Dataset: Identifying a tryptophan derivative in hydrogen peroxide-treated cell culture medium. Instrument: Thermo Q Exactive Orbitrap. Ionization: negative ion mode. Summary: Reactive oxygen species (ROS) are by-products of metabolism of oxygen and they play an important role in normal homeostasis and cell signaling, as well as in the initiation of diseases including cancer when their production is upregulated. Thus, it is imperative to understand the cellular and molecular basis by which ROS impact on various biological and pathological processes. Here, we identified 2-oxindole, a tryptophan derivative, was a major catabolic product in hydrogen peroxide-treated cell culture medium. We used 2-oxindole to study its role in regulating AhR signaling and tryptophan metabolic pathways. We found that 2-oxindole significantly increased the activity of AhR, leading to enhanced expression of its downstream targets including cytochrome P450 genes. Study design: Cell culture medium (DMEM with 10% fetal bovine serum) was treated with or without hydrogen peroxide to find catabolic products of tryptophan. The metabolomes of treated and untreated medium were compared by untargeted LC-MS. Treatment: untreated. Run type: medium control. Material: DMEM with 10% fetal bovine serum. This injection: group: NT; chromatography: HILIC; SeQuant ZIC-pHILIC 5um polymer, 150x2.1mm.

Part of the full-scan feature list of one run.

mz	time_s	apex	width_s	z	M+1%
819.5215	149	9.4e4	15	1	64
865.5056	149	8.2e4	15	1	42
773.5368	149	7.4e4	15	-	-
760.5163	149	6.0e4	19	-	-
857.5218	149	5.2e4	13	-	-
107.0549	153	1.6e5	17	-	-
269.1157	153	9.9e4	21	-	-
465.3048	153	8.4e4	12	-	-
226.0924	153	5.8e4	99	-	-
884.5412	153	5.5e4	13	-	-
280.0953	153	4.7e4	57	-	-
293.1270	153	4.6e4	9	-	-
761.5180	153	4.4e4	13	-	-
287.1427	153	4.0e4	12	-	-
238.1094	153	4.0e4	19	-	-
858.5255	153	3.6e4	12	-	-
313.0787	155	1.8e5	14	-	-
547.2845	155	1.6e5	16	1	35
747.5212	155	1.2e5	20	-	-
722.5155	155	9.8e4	22	1	42
846.5897	155	9.3e4	28	1	54
748.5294	155	9.2e4	18	1	45
365.3425	155	8.0e4	12	-	-
339.3145	155	6.4e4	13	-	-
501.3150	155	5.9e4	12	-	-
750.5476	155	5.8e4	15	-	-
286.0470	155	5.2e4	25	-	-
96.0318	155	4.6e4	18	-	-
766.5428	155	4.5e4	14	-	-
473.2833	155	4.4e4	11	-	-
195.9683	155	3.7e4	24	-	-
746.5143	155	3.6e4	9	-	-
536.5058	157	9.4e4	18	-	-
353.2161	157	9.2e4	21	-	-
337.3115	157	8.8e4	18	-	-
806.5947	157	7.4e4	28	-	-
646.6165	157	6.3e4	14	-	-
106.0996	157	6.0e4	47	-	-
381.2474	157	3.9e4	11	-	-
240.0590	157	3.6e4	13	-	-
401.2008	159	1.6e5	15	-	-
325.0779	159	1.2e5	15	-	-
223.0280	159	9.4e4	19	-	-
339.0869	159	6.9e4	18	-	-
367.2313	159	6.8e4	16	-	-
373.1694	161	2.0e5	15	-	-
311.0690	161	1.2e5	15	-	-
283.1777	161	8.8e4	17	-	-
71.7602	161	7.2e4	11	-	-
423.3596	161	4.9e4	10	-	-
297.0600	161	3.8e4	11	-	-
323.1688	163	2.1e5	17	-	-
307.2644	163	1.7e5	17	-	-
337.1845	163	1.5e5	19	-	-
331.2643	163	1.5e5	19	-	-
285.2225	163	1.4e5	18	-	-
183.0106	163	1.2e5	16	-	-
325.2896	163	1.2e5	18	-	-
301.2537	163	1.1e5	23	-	-
295.2644	163	1.1e5	15	-	-
194.9731	163	8.6e4	10	-	-
333.2801	163	7.6e4	15	-	-
70.2818	163	7.5e4	11	-	-
364.3586	163	6.2e4	13	-	-
359.1539	163	5.8e4	11	-	-
819.5608	163	5.7e4	24	-	-
868.5726	163	5.3e4	18	-	-
67.1756	163	4.9e4	11	-	-
123.5374	163	3.6e4	11	-	-
283.1374	165	2.1e5	15	-	-
309.1532	165	1.9e5	15	-	-
301.2173	165	1.7e5	18	-	-
295.1374	165	1.5e5	13	-	-
107.0557	165	1.4e5	19	-	-
341.3062	165	1.3e5	18	-	-
311.2703	165	9.5e4	15	-	-
325.2932	165	9.1e4	13	-	-
283.3522	165	7.6e4	13	-	-
343.3219	165	6.7e4	16	-	-
174.0665	167	2.0e5	43	-	-
277.1446	167	1.9e5	16	-	-
218.1043	167	1.4e5	43	-	-
226.0843	167	1.3e5	46	-	-
164.0457	167	1.2e5	35	-	-
249.1529	167	1.0e5	11	-	-
264.1003	167	9.5e4	24	-	-
168.0770	167	9.4e4	60	-	-
218.0679	167	7.7e4	34	-	-
246.0994	167	7.0e4	14	-	-
213.0778	167	6.9e4	36	-	-
214.0923	167	6.1e4	34	-	-
108.0443	167	5.9e4	48	-	-
111.0382	167	5.8e4	47	-	-
144.0431	167	5.8e4	29	-	-
121.0521	167	5.8e4	26	-	-
92.0131	167	5.7e4	21	-	-
199.0982	167	5.6e4	20	-	-
281.1628	167	5.5e4	17	-	-
842.5572	167	4.5e4	23	-	-
192.0771	167	4.2e4	47	-	-
